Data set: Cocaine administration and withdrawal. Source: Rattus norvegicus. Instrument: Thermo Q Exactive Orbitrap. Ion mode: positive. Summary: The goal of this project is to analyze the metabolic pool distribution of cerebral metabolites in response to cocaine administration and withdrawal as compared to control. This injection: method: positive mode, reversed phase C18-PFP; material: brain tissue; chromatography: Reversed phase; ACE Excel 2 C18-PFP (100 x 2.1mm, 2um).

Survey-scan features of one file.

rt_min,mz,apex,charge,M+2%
2.74,502.5,4.9e4,1,-
2.74,842.3,4.0e4,1,-
2.74,669.2,4.0e4,-,-
2.74,349.2,2.8e4,-,-
2.75,238.1,1.1e5,1,-
2.75,660.3,6.8e4,-,-
2.75,561.3,4.6e4,-,-
2.75,627.5,4.4e4,1,-
2.75,618.3,4.2e4,1,-
2.75,240.2,3.9e4,-,-
2.75,791.4,3.4e4,-,-
2.75,841.2,3.1e4,-,-
2.75,427.1,3.1e4,-,-
2.76,149.1,1.1e5,-,-
2.76,824.4,4.6e4,-,-
2.76,825.2,4.5e4,1,-
2.76,622.3,3.6e4,-,-
2.76,537.1,6.0e4,-,-
2.76,323.2,3.8e4,-,-
2.77,178.1,1.1e5,-,-
2.77,985.5,1.0e5,1,-
2.77,161.1,8.8e4,-,-
2.77,742.8,8.5e4,1,28
2.77,756.0,5.5e4,-,-
2.77,714.0,4.8e4,-,-
2.77,683.1,4.4e4,-,-
2.77,743.6,3.8e4,-,-
2.77,684.3,3.5e4,-,-
2.77,763.7,3.5e4,-,-
2.77,179.1,3.0e4,-,-
2.77,620.2,2.9e4,-,-
2.78,753.1,8.5e4,-,-
2.78,928.3,6.7e4,-,-
2.78,602.6,6.1e4,-,-
2.78,178.2,5.6e4,-,-
2.78,741.6,4.9e4,-,-
2.78,622.9,4.7e4,-,-
2.78,630.0,4.6e4,-,-
2.78,780.4,4.6e4,-,-
2.78,872.7,4.1e4,-,-
2.78,643.3,3.9e4,-,-
2.78,614.4,3.3e4,-,-
2.78,450.9,2.9e4,-,-
2.78,621.9,2.8e4,-,-
2.79,601.8,3.6e4,-,-
2.79,765.0,3.5e4,-,-
2.79,898.1,6.8e4,-,-
2.79,165.2,6.4e4,-,-
2.79,803.6,5.4e4,-,-
2.79,874.0,5.1e4,-,-
2.79,779.7,3.6e4,-,-
2.79,803.0,3.6e4,-,-
2.79,869.2,3.1e4,-,-
2.79,666.1,3.0e4,-,-
2.79,534.3,2.8e4,-,-
2.80,605.5,8.6e4,-,-
2.80,545.9,6.8e4,-,-
2.80,371.2,6.3e4,-,-
2.80,340.3,6.2e4,1,-
2.80,522.1,5.6e4,-,-
2.80,733.3,5.0e4,-,-
2.80,216.0,4.9e4,-,-
2.80,699.7,4.6e4,-,-
2.80,440.6,4.2e4,-,-
2.80,768.0,4.1e4,-,-
2.80,562.5,3.9e4,-,-
2.80,882.3,3.5e4,-,-
2.80,665.0,3.4e4,-,-
2.80,563.5,3.3e4,-,-
2.80,608.0,3.0e4,-,-
2.81,524.3,9.6e4,-,-
2.81,673.5,7.9e4,-,-
2.81,761.8,7.0e4,1,-
2.81,588.6,5.0e4,-,-
2.81,615.0,4.2e4,-,-
2.81,315.3,4.1e4,-,-
2.81,647.9,3.3e4,-,-
2.81,394.3,3.1e4,-,-
2.81,609.9,3.0e4,-,-
2.81,402.3,3.0e4,-,-
2.81,668.3,2.9e4,-,-
2.81,190.2,1.1e5,1,-
2.81,672.8,8.3e4,-,-
2.81,574.6,7.2e4,1,-
2.81,532.6,5.9e4,-,-
2.81,897.1,5.9e4,-,-
2.81,454.3,5.4e4,-,-
2.81,605.2,4.9e4,-,-
2.81,486.3,4.8e4,-,-
2.81,276.2,3.8e4,-,-
2.81,523.7,3.3e4,-,-
2.81,733.6,3.0e4,-,-
2.82,693.6,5.0e4,-,-
2.82,710.2,4.2e4,-,-
2.82,971.3,4.1e4,-,-
2.82,333.2,4.0e4,-,-
2.82,735.3,3.8e4,-,-
2.82,694.4,3.6e4,-,-
2.82,950.3,3.5e4,-,-
2.82,206.2,3.1e4,-,-
